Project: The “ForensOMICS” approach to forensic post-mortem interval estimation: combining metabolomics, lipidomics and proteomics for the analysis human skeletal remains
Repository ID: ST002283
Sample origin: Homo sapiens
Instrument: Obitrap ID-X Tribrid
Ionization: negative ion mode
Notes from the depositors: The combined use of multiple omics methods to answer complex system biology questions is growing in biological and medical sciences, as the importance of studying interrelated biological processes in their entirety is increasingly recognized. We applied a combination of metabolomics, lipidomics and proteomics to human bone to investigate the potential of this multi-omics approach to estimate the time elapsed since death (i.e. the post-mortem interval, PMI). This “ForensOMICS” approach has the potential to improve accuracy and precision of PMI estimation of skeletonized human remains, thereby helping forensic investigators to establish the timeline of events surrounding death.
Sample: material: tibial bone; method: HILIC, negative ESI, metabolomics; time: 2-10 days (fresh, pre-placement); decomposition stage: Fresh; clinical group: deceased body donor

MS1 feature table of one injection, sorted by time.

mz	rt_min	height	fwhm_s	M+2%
976.5016	7.38	8.1e4	5	-
811.6233	7.38	6.4e4	8	-
908.5142	7.40	1.5e5	5	-
369.1574	7.40	1.3e5	311	-
836.5155	7.40	8.3e4	5	50
955.6058	7.40	7.6e4	4	-
949.5877	7.40	5.2e4	6	-
1110.8291	7.40	4.8e4	4	-
856.6120	7.40	4.8e4	7	-
768.5290	7.41	2.0e5	6	46
917.6671	7.41	1.2e5	15	-
982.5183	7.41	9.2e4	5	-
698.5116	7.41	9.1e4	6	-
830.5222	7.41	9.0e4	5	-
718.5331	7.41	4.5e4	5	-
776.5330	7.41	6.2e4	5	-
809.5749	7.42	2.1e5	5	-
913.6347	7.42	1.6e5	8	-
871.6631	7.42	9.7e4	12	-
755.5287	7.42	8.4e4	5	-
560.3470	7.42	7.2e4	28	-
926.6816	7.42	6.5e4	8	-
451.3087	7.43	1.6e5	48	-
837.6420	7.43	1.5e5	6	-
883.5488	7.43	6.2e4	9	-
815.5625	7.44	2.0e5	7	-
771.5527	7.44	1.2e5	5	-
857.6468	7.44	8.5e4	18	-
765.5679	7.45	2.5e5	6	-
905.5512	7.45	1.8e5	5	-
795.5505	7.45	1.4e5	12	-
871.5494	7.45	1.4e5	6	-
827.5597	7.45	1.1e5	6	-
833.5522	7.45	9.6e4	6	-
865.5326	7.45	9.5e4	6	-
715.5691	7.46	2.4e5	6	16
862.5297	7.46	9.0e4	6	-
973.5384	7.46	8.7e4	6	-
792.5850	7.46	6.7e4	6	-
875.5700	7.46	5.4e4	5	-
796.5450	7.47	1.2e5	5	-
859.6621	7.47	1.2e5	8	-
856.5364	7.47	1.1e5	6	-
1002.5160	7.47	9.2e4	7	-
745.5594	7.47	8.9e4	5	-
1070.5052	7.47	5.6e4	7	-
463.3260	7.47	4.9e4	24	-
1025.7799	7.47	4.5e4	8	-
864.6617	7.48	1.0e5	11	-
727.5341	7.48	9.3e4	6	-
906.5546	7.48	8.5e4	6	-
821.5680	7.48	7.9e4	12	-
1012.7678	7.48	4.8e4	18	-
794.5443	7.49	2.7e5	6	-
979.5562	7.49	8.8e4	6	-
922.5763	7.49	8.5e4	6	-
863.5327	7.49	4.9e4	9	-
934.5301	7.50	1.7e5	7	-
1049.7827	7.50	1.1e5	23	-
1008.5338	7.50	9.4e4	6	-
1136.8466	7.50	5.3e4	6	-
749.5167	7.50	5.0e4	6	-
952.7001	7.51	1.6e5	9	-
1007.7752	7.51	9.4e4	22	-
799.6072	7.51	8.7e4	10	-
744.5532	7.51	6.4e4	6	-
769.6172	7.51	4.6e4	5	-
977.7213	7.52	2.7e5	34	-
917.7054	7.52	2.2e5	10	-
968.7429	7.52	2.0e5	20	-
873.6719	7.52	5.8e4	4	-
687.5425	7.52	5.5e4	5	-
859.5611	7.52	5.3e4	3	-
728.5385	7.52	5.0e4	5	-
761.5103	7.52	5.0e4	3	-
848.5941	7.52	4.8e4	9	-
880.6097	7.52	4.6e4	6	-
473.3981	7.53	1.9e5	6	-
777.5451	7.56	2.5e5	6	-
807.5602	7.56	1.9e5	9	-
972.7181	7.56	1.9e5	21	-
1003.7406	7.56	1.8e5	11	-
890.6385	7.56	8.1e4	10	-
1034.7916	7.56	5.7e4	14	-
765.5033	7.56	4.6e4	4	-
835.5914	7.57	2.3e5	5	-
795.6323	7.57	2.3e5	8	-
943.7213	7.57	2.0e5	8	-
960.7190	7.57	1.9e5	11	-
843.5181	7.57	1.7e5	5	-
978.7254	7.57	1.7e5	13	-
869.5969	7.57	1.5e5	6	-
851.6582	7.57	1.5e5	8	-
688.3899	7.57	1.5e5	43	-
743.5211	7.57	1.4e5	5	49
1153.9053	7.57	1.3e5	4	87
831.6335	7.57	1.3e5	5	-
1039.8170	7.57	1.2e5	4	-
837.5015	7.57	9.9e4	5	-
929.7046	7.57	9.0e4	5	-
810.6100	7.57	8.1e4	13	-
1035.7201	7.57	7.8e4	6	-
633.3419	7.57	7.8e4	9	-
845.5327	7.57	7.5e4	6	-
895.6118	7.57	6.8e4	5	-
720.4085	7.57	6.5e4	10	-
697.4085	7.57	6.3e4	34	-
1006.6802	7.57	6.0e4	2	-
514.8916	7.57	5.8e4	4	-
649.3710	7.57	5.8e4	13	-
1015.7426	7.57	4.9e4	15	-
394.2612	7.58	1.4e5	11	-
508.3477	7.58	1.4e5	13	-
776.9572	7.58	1.1e5	5	-
1011.7621	7.58	7.4e4	21	-
985.6920	7.58	5.3e4	7	-
1181.9342	7.59	1.5e5	4	50
369.2394	7.59	1.1e5	13	-
819.5956	7.59	9.3e4	7	-
920.6256	7.59	5.2e4	5	-
908.6890	7.59	5.0e4	9	-
1006.7224	7.59	4.6e4	5	-
865.5321	7.60	2.4e5	5	13
889.6747	7.60	2.0e5	6	-
939.5361	7.60	1.3e5	4	-
793.5348	7.60	1.1e5	5	-
933.5198	7.60	9.7e4	5	-
833.5454	7.60	9.0e4	4	-
841.5755	7.60	7.6e4	5	-
852.6626	7.60	7.3e4	10	-
996.7746	7.60	7.1e4	12	-
1139.8873	7.60	6.9e4	5	-
770.5402	7.60	6.5e4	8	-
483.3262	7.60	5.9e4	12	-
570.5081	7.60	5.8e4	4	-
650.3665	7.60	5.7e4	10	-
933.6592	7.60	5.4e4	10	-
559.3060	7.60	5.1e4	12	-
755.4605	7.60	4.7e4	14	-
1067.8483	7.61	2.1e5	5	31
822.6509	7.61	1.9e5	12	-
915.6515	7.61	1.2e5	8	-
648.3687	7.61	1.0e5	13	-
675.3881	7.61	8.7e4	14	-
563.5024	7.61	6.3e4	6	-
1179.9199	7.61	6.0e4	6	-
482.3316	7.61	5.9e4	13	-
796.5594	7.61	4.5e4	7	-
811.5907	7.62	1.3e5	8	-
921.6279	7.62	9.7e4	5	-
769.5369	7.62	6.5e4	6	-
928.6728	7.62	6.4e4	27	-
1065.8333	7.62	4.8e4	6	-
367.2424	7.63	2.7e5	12	-
695.5446	7.63	1.3e5	5	-
863.5181	7.63	5.6e4	5	-
1095.8684	7.63	4.4e4	9	-
809.5715	7.64	1.9e5	6	-
439.2818	7.64	4.8e4	10	-
819.5498	7.65	1.2e5	6	-
927.6712	7.65	1.2e5	13	-
869.5341	7.65	8.8e4	6	-
755.6830	7.65	7.7e4	3	-
861.6050	7.65	7.1e4	7	-
865.5806	7.65	6.9e4	6	-
766.5364	7.66	2.3e5	6	-
891.5480	7.66	2.0e5	6	-
960.5419	7.66	1.0e5	6	-
865.6737	7.66	9.9e4	7	-
1042.7801	7.66	8.2e4	21	-
946.6429	7.66	6.5e4	9	-
653.4788	7.66	5.6e4	7	-
800.5711	7.66	5.5e4	13	-
859.5621	7.66	6.2e4	5	-
966.5599	7.67	1.5e5	6	-
1093.8643	7.67	1.4e5	6	-
965.5520	7.67	1.1e5	6	-
959.5354	7.67	9.9e4	7	-
857.6058	7.67	7.0e4	6	-
860.5634	7.67	6.3e4	4	-
875.6201	7.67	5.8e4	11	-
1060.7277	7.67	5.5e4	7	-
452.3108	7.67	5.5e4	27	-
1027.5230	7.67	5.1e4	7	-
1005.6775	7.67	5.0e4	3	-
794.5820	7.67	4.6e4	6	-
580.4929	7.68	2.0e5	5	-
792.5728	7.68	1.6e5	5	-
885.6621	7.68	1.5e5	23	-
887.6198	7.68	1.3e5	6	-
1041.7765	7.68	1.1e5	20	-
969.6936	7.68	1.1e5	20	-
833.5753	7.68	1.0e5	4	-
590.4896	7.68	9.8e4	3	-
909.7035	7.68	8.4e4	7	-
1061.7351	7.68	8.0e4	6	-
916.6539	7.68	6.7e4	27	-
1165.9039	7.68	6.5e4	9	-
837.6432	7.68	6.0e4	9	-
625.5507	7.68	5.1e4	3	-
893.5549	7.68	4.7e4	3	-
888.5434	7.68	4.6e4	9	-
1043.7831	7.68	4.6e4	10	-
1033.5392	7.68	4.5e4	6	-
566.5135	7.69	2.0e5	5	-
1067.7937	7.69	9.0e4	13	-
860.6663	7.69	7.8e4	6	-
902.6400	7.69	6.2e4	6	-
708.6118	7.69	5.9e4	5	-
836.6224	7.70	5.2e4	7	-
813.6218	7.71	1.8e5	6	-
578.5525	7.71	1.6e5	7	-
586.5032	7.71	1.3e5	7	-
587.5176	7.71	6.9e4	7	-
695.4940	7.71	6.7e4	5	-
1031.7726	7.71	4.5e4	7	-
942.6652	7.71	4.5e4	10	-
785.5895	7.72	1.4e5	8	-
616.4283	7.72	1.3e5	6	75
913.6348	7.72	8.6e4	7	-
1019.7755	7.72	5.6e4	9	-
620.5355	7.72	4.9e4	3	-
648.4858	7.73	2.0e5	6	-
626.5342	7.73	1.7e5	6	-
634.4717	7.73	1.6e5	6	-
830.6848	7.73	1.4e5	6	-
712.4660	7.73	1.2e5	6	-
718.4825	7.73	9.2e4	5	-
901.6373	7.73	8.1e4	7	-
825.5997	7.73	6.7e4	9	-
734.5242	7.73	4.5e4	6	-
595.4853	7.74	1.3e5	6	-
694.4908	7.74	1.3e5	6	-
690.5323	7.74	7.9e4	7	-
905.6316	7.74	4.6e4	12	-
772.5917	7.75	1.7e5	5	-
640.4660	7.75	6.5e4	4	-
653.5041	7.75	4.5e4	3	-
713.4698	7.76	6.8e4	5	-
823.5893	7.77	2.3e5	7	-
913.5862	7.77	8.3e4	5	-
941.6623	7.77	6.7e4	12	-
700.4925	7.77	6.0e4	6	-
836.5942	7.77	5.5e4	3	-
889.6735	7.78	2.7e5	6	-
845.5975	7.78	2.5e5	5	19
695.5443	7.78	2.0e5	6	-
612.5179	7.78	7.1e4	4	-
596.4889	7.78	5.4e4	7	-
679.4937	7.78	4.6e4	3	-
962.7354	7.79	1.4e5	20	-
917.5629	7.80	4.7e4	5	-
849.6060	7.81	2.1e5	8	-
867.6523	7.81	1.4e5	10	-
993.6828	7.81	7.0e4	22	-
701.5102	7.81	6.5e4	14	-
624.4540	7.81	5.2e4	2	-
1011.7569	7.81	4.6e4	9	-
912.6816	7.82	2.4e5	34	-
742.5371	7.82	2.1e5	5	-
1025.7818	7.82	1.4e5	13	-
812.5944	7.82	1.3e5	6	-
891.6887	7.82	9.5e4	8	-
923.5808	7.82	9.1e4	6	-
1119.8794	7.82	5.2e4	5	-
991.5682	7.82	4.8e4	5	-
873.6683	7.83	2.3e5	6	17
789.5465	7.83	1.6e5	5	-
861.6060	7.83	8.3e4	6	-
647.5344	7.83	5.8e4	5	-
750.5425	7.83	5.6e4	5	-
767.5659	7.84	2.1e5	6	-
722.5014	7.84	1.9e5	4	-
977.7207	7.84	1.1e5	12	-
769.5794	7.84	1.0e5	6	-
1005.7208	7.84	6.5e4	5	-
529.4241	7.84	4.7e4	4	-
625.5138	7.85	2.7e5	6	-
811.5914	7.85	2.4e5	6	-
961.7312	7.85	2.3e5	21	-
809.6477	7.85	2.1e5	5	12
792.5719	7.85	1.7e5	6	-
686.4275	7.85	8.7e4	43	-
720.4081	7.85	4.9e4	10	-
953.6882	7.86	2.7e5	17	-
755.5649	7.86	1.6e5	5	-
1051.7982	7.86	1.5e5	18	-
708.6124	7.86	9.3e4	7	-
689.3919	7.86	8.1e4	43	-
1015.7456	7.86	6.0e4	9	-
837.6634	7.86	5.6e4	6	-
1005.6772	7.86	5.4e4	17	-
1004.7491	7.86	5.2e4	10	-
1047.7282	7.86	5.0e4	6	-
979.7047	7.87	2.5e5	64	-
815.6268	7.87	1.1e5	5	-
777.5466	7.87	7.3e4	5	-
1010.7925	7.87	6.0e4	20	-
892.6940	7.87	5.2e4	8	-
793.5788	7.88	1.7e5	6	-
494.3588	7.88	1.7e5	123	-
394.2612	7.88	1.1e5	32	-
1032.7015	7.88	9.9e4	13	-
452.9208	7.88	9.1e4	34	-
904.6937	7.88	7.9e4	20	-
731.5818	7.88	6.4e4	4	-
799.6066	7.88	5.1e4	6	-
649.3706	7.88	4.9e4	8	-
831.5577	7.88	4.8e4	5	-
609.4346	7.88	4.7e4	4	-
482.3315	7.88	4.7e4	10	-
795.5951	7.89	2.5e5	6	14
807.6304	7.89	2.0e5	8	-
905.7048	7.89	2.0e5	23	-
829.6414	7.89	8.8e4	6	-
893.6304	7.89	8.2e4	5	-
815.5628	7.89	8.2e4	6	-
854.5980	7.89	7.9e4	6	-
880.6581	7.89	5.1e4	7	-
790.6148	7.90	2.5e5	10	-
545.4555	7.90	2.3e5	4	-
607.4560	7.90	2.0e5	5	-
818.5872	7.90	2.0e5	7	18
817.5778	7.90	1.5e5	6	-
883.6451	7.90	1.0e5	17	-
865.6747	7.90	7.8e4	6	-
865.5322	7.90	6.3e4	7	-
906.6314	7.90	6.1e4	6	-
827.5790	7.90	5.5e4	6	-
862.6773	7.90	4.9e4	5	-
1182.9377	7.90	4.8e4	4	-
1031.6977	7.91	1.4e5	18	-
788.5773	7.91	1.4e5	4	-
1067.8498	7.91	5.3e4	5	-
887.6588	7.91	5.0e4	18	-
771.5519	7.92	7.7e4	6	57
861.6777	7.92	4.6e4	6	-
604.4562	7.92	1.8e5	5	-
871.5499	7.92	1.3e5	5	-
825.6060	7.92	5.0e4	11	-
939.5359	7.92	4.8e4	4	-
623.4506	7.93	1.8e5	10	-
356.2790	7.93	1.3e5	5	-
1035.8031	7.93	1.3e5	21	-
1009.7877	7.94	1.0e5	18	-
384.9335	7.95	1.2e5	34	-
610.5029	7.96	7.1e4	6	-
531.4401	7.96	4.4e4	6	-
832.5658	7.97	1.7e5	5	19
667.5499	7.97	5.5e4	5	-
858.5806	7.99	1.6e5	6	-
695.5445	7.99	1.3e5	6	15
815.6287	7.99	1.3e5	8	-
653.5345	7.99	6.5e4	4	-
1124.7269	7.99	5.7e4	4	-
926.5686	7.99	4.7e4	5	-
709.5603	8.00	2.7e5	6	-
755.5647	8.01	6.5e4	4	-
769.5452	8.01	6.4e4	5	-
915.6508	8.02	1.0e5	9	-
859.5840	8.02	8.0e4	6	-
1007.7739	8.02	7.0e4	20	-
586.4952	8.02	6.4e4	4	-
613.5136	8.02	4.8e4	5	-
607.4558	8.03	2.2e5	5	-
865.6333	8.03	1.3e5	18	-
903.6904	8.03	1.1e5	31	-
1058.7170	8.03	7.9e4	15	-
783.5596	8.03	7.6e4	5	-
814.6257	8.04	5.9e4	11	-
930.7063	8.04	5.4e4	8	-
652.5111	8.05	2.4e5	5	-
721.5603	8.05	2.3e5	5	-
623.5345	8.05	1.1e5	5	-
809.6112	8.05	9.5e4	6	-
791.5622	8.05	7.1e4	6	-
879.6148	8.05	5.9e4	9	-
679.5492	8.06	1.4e5	5	-
571.4953	8.06	1.3e5	5	-
598.5140	8.06	9.4e4	5	-
693.5655	8.06	8.3e4	6	-
853.5977	8.06	5.6e4	28	-
795.5596	8.07	2.4e5	4	-
769.5811	8.07	2.1e5	6	17
804.5668	8.07	1.5e5	5	-
559.3446	8.07	1.3e5	36	-
816.6099	8.07	1.2e5	5	34
695.5016	8.07	7.8e4	4	-
687.4294	8.07	4.7e4	11	-
581.4323	8.08	1.5e5	4	-
933.6615	8.08	1.4e5	16	-
1057.7132	8.08	1.1e5	19	-
765.6145	8.08	8.5e4	5	-
368.2452	8.08	6.5e4	21	-
977.7220	8.08	6.3e4	8	-
880.6166	8.08	5.9e4	10	-
897.6631	8.09	6.8e4	8	-
628.5498	8.09	4.8e4	6	-
700.5264	8.09	2.7e5	5	12
807.5963	8.09	2.7e5	6	-
